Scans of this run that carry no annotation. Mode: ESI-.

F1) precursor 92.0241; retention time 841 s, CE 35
50.002 = 8; 51.006 = 4; 65.013 = 100; 65.997 = 4; 92.024 = 78

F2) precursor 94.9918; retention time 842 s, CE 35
76.969 = 100; 94.992 = 17

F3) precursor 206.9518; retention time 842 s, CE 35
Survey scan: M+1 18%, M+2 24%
74.993 = 2; 132.983 = 7; 140.965 = 1; 148.961 = 1; 206.952 = 100

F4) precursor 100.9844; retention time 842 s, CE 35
56.995 = 32; 57.033 = 16; 58.029 = 45; 60.992 = 14; 72.091 = 10; 74.993 = 100; 78.929 = 10; 79.010 = 12

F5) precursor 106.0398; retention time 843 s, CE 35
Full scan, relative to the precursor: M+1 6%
59.054 = 1; 59.995 = 1; 64.018 = 11; 65.013 = 16; 65.998 = 1; 73.015 = 1; 103.919 = 1; 106.040 = 100

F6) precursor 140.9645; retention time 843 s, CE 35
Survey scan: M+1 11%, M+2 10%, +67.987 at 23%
63.961 = 5; 74.993 = 100

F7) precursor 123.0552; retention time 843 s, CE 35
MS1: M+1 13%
56.995 = 14; 58.029 = 16; 60.992 = 13; 64.018 = 14; 65.013 = 13; 81.045 = 93; 82.029 = 28; 82.040 = 11; 90.993 = 7; 96.044 = 7; 123.055 = 100

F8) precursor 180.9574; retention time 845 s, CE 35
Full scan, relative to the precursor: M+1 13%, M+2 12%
74.993 = 100; 140.965 = 41; 158.975 = 16; 180.957 = 4

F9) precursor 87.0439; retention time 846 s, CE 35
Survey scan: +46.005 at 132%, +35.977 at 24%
53.271 = 4; 54.057 = 5; 56.874 = 4; 60.657 = 4; 72.657 = 5; 72.743 = 4; 77.194 = 5; 87.044 = 100

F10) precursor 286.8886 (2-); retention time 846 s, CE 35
66.528 = 5; 69.347 = 5; 74.993 = 34; 75.439 = 6; 75.506 = 5; 75.949 = 5; 92.326 = 5; 132.591 = 6; 136.320 = 5; 165.957 = 5; 176.985 = 6; 180.957 = 8; 200.385 = 5; 206.937 = 8; 220.843 = 13; 220.854 = 6; 227.923 = 9; 240.912 = 20; 241.413 = 8; 246.930 = 11; 253.902 = 13; 260.909 = 65; 261.410 = 10; 264.943 = 29; 273.900 = 100; 274.399 = 19; 282.917 = 7; 286.890 = 33; 304.936 = 14; 330.915 = 13; 408.851 = 5; 420.846 = 6; 495.838 = 11; 520.372 = 6; 545.802 = 5; 570.896 = 7

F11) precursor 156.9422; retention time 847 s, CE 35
74.993 = 5; 90.970 = 100; 93.053 = 11; 130.040 = 4; 156.942 = 6

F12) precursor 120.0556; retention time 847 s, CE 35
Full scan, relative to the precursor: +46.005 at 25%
61.987 = 7; 65.013 = 3; 72.050 = 2; 79.029 = 3; 88.989 = 2; 94.992 = 5; 120.056 = 100

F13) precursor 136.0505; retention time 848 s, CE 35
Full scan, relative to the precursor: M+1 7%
61.987 = 51; 63.961 = 24; 67.029 = 32; 78.958 = 20; 95.024 = 17; 96.031 = 25; 106.040 = 29; 109.088 = 18; 118.040 = 22; 136.051 = 100

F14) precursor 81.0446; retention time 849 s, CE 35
64.018 = 4; 65.013 = 17; 78.958 = 3; 81.045 = 100

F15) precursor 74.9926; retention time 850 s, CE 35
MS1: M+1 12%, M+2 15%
59.966 = 1; 74.993 = 100

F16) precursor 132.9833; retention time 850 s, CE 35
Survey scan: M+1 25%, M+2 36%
59.049 = 1; 65.013 = 3; 66.038 = 1; 67.029 = 1; 71.013 = 3; 74.990 = 1; 74.993 = 8; 82.040 = 1; 91.029 = 3; 92.024 = 1; 92.032 = 1; 93.000 = 9; 105.045 = 1; 106.040 = 3; 115.003 = 4; 132.983 = 100

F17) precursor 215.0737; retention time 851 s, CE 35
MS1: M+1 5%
65.957 = 11; 66.965 = 24; 74.993 = 6; 92.049 = 2; 93.053 = 4; 132.983 = 2; 138.039 = 3; 139.042 = 2; 142.997 = 3; 144.000 = 5; 144.008 = 5; 147.100 = 8; 148.961 = 57; 149.116 = 13; 149.962 = 2; 159.011 = 2; 174.941 = 16; 188.954 = 5; 192.951 = 10; 215.074 = 100

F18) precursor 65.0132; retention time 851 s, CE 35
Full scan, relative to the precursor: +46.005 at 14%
63.961 = 1; 64.005 = 2; 64.969 = 1; 65.013 = 100

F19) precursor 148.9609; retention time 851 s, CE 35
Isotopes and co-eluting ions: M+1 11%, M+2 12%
72.992 = 3; 74.993 = 58; 87.007 = 4; 148.961 = 100

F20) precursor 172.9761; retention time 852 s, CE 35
74.993 = 53; 90.970 = 55; 132.056 = 5; 132.983 = 100; 146.035 = 4; 154.947 = 23; 154.959 = 17; 172.976 = 96

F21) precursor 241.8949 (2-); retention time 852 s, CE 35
61.987 = 11; 69.320 = 9; 72.406 = 8; 74.993 = 90; 75.993 = 14; 76.990 = 10; 78.897 = 8; 85.689 = 9; 96.844 = 8; 98.083 = 8; 98.747 = 9; 99.209 = 8; 138.158 = 9; 195.919 = 28; 202.954 = 14; 204.925 = 9; 215.943 = 23; 216.445 = 10; 216.979 = 60; 217.914 = 14; 221.898 = 18; 228.905 = 59; 228.919 = 15; 228.932 = 54; 229.434 = 20; 237.911 = 28; 241.895 = 100; 250.901 = 21; 259.283 = 9; 330.859 = 17; 330.915 = 12; 342.731 = 8; 356.838 = 23; 374.848 = 9; 412.854 = 8; 431.830 = 35

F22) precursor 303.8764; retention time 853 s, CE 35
74.993 = 15; 78.010 = 6; 92.881 = 5; 196.164 = 5; 251.963 = 7; 255.903 = 7; 257.901 = 10; 268.919 = 7; 270.889 = 10; 277.895 = 36; 290.886 = 100; 299.902 = 14; 303.874 = 51

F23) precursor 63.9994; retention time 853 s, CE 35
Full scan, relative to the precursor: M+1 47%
63.961 = 4; 63.991 = 100; 63.999 = 27

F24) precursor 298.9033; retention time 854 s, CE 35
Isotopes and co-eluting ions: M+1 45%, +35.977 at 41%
50.897 = 4; 59.022 = 4; 62.952 = 4; 74.993 = 7; 108.847 = 4; 148.961 = 5; 157.834 = 5; 190.952 = 5; 206.952 = 56; 216.931 = 4; 222.158 = 7; 222.171 = 10; 246.946 = 20; 259.927 = 5; 262.737 = 4; 263.912 = 9; 272.900 = 6; 272.925 = 100; 290.957 = 5; 298.906 = 36

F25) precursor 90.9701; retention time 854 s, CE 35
50.002 = 2; 74.990 = 8; 90.970 = 100

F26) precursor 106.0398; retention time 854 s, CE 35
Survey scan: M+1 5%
64.018 = 10; 65.013 = 15; 79.029 = 1; 87.924 = 1; 102.922 = 1; 103.919 = 1; 106.040 = 100

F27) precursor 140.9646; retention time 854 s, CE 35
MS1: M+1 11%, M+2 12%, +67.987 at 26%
63.961 = 4; 74.993 = 100

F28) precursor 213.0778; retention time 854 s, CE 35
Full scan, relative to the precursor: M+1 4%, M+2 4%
63.961 = 10; 64.969 = 21; 65.968 = 2; 66.965 = 1; 92.049 = 2; 93.053 = 4; 136.043 = 3; 137.046 = 2; 141.001 = 3; 142.004 = 4; 146.097 = 1; 147.100 = 7; 148.112 = 1; 149.116 = 12; 156.012 = 1; 157.015 = 2; 213.078 = 100

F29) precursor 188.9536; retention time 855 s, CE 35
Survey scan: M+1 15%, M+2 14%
74.993 = 15; 90.970 = 6; 132.983 = 4; 148.961 = 100; 174.940 = 10; 188.954 = 11

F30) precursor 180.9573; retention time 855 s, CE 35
74.993 = 100; 140.965 = 45; 158.975 = 19; 180.957 = 6

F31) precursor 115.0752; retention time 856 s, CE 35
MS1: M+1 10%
71.013 = 11; 71.049 = 21; 73.040 = 20; 74.993 = 36; 104.876 = 5; 115.075 = 100

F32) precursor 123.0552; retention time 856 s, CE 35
56.995 = 17; 58.029 = 10; 59.984 = 8; 60.992 = 12; 64.018 = 7; 65.013 = 9; 78.958 = 7; 81.045 = 86; 82.029 = 22; 94.993 = 8; 123.055 = 100

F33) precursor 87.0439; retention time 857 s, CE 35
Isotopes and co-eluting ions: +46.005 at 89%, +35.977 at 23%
69.085 = 4; 75.089 = 5; 87.044 = 100

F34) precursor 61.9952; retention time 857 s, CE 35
61.987 = 100; 61.995 = 23

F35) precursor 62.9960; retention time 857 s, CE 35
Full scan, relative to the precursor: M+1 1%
60.992 = 1; 62.996 = 100

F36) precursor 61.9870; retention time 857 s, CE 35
61.987 = 100; 61.995 = 23

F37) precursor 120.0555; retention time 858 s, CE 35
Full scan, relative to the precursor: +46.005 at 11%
61.987 = 9; 65.013 = 4; 68.935 = 2; 68.990 = 2; 71.962 = 2; 79.029 = 5; 90.115 = 2; 94.992 = 8; 120.056 = 100

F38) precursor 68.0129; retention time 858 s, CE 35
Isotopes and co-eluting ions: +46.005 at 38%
50.002 = 30; 65.997 = 4; 68.013 = 100

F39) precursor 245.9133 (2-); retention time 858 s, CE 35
51.167 = 5; 52.728 = 5; 66.510 = 5; 70.421 = 6; 71.238 = 5; 72.325 = 6; 74.993 = 56; 75.993 = 8; 76.990 = 14; 90.623 = 5; 110.324 = 6; 128.167 = 7; 154.796 = 5; 160.096 = 7; 190.147 = 6; 205.633 = 7; 217.239 = 37; 219.934 = 30; 232.924 = 100; 233.424 = 36; 241.940 = 7; 245.914 = 12; 258.883 = 10; 283.684 = 6; 338.896 = 19; 362.853 = 8; 457.989 = 6

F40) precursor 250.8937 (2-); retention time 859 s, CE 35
57.700 = 9; 63.579 = 10; 65.416 = 10; 68.749 = 8; 69.173 = 11; 71.585 = 10; 74.993 = 24; 75.370 = 9; 89.247 = 10; 91.054 = 10; 100.288 = 9; 106.620 = 9; 167.939 = 9; 211.926 = 11; 214.926 = 44; 215.937 = 14; 224.915 = 53; 224.927 = 22; 224.942 = 14; 226.984 = 12; 232.938 = 21; 237.905 = 100; 237.919 = 20; 237.933 = 21; 238.405 = 29; 246.909 = 35; 246.923 = 12; 247.244 = 10; 250.895 = 28; 268.921 = 13; 268.965 = 14; 295.323 = 12; 351.698 = 12; 423.848 = 19

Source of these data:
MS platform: Q Exactive
Preparation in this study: Particulate cells on PVDF filters extracted by mechanical and chemical disruption; ZIC-pHILIC column, polarity switching, Q Exactive HF-X Orbitrap, DDA, 60,000 resolution, m/z 60-900.
Sample: method: HILIC negative mode DDA; run type: pooled QC; material: Marine particulate matter; chromatography: HILIC; SeQuant ZIC- pHILIC (150 x 2.1mm,5um)
Title: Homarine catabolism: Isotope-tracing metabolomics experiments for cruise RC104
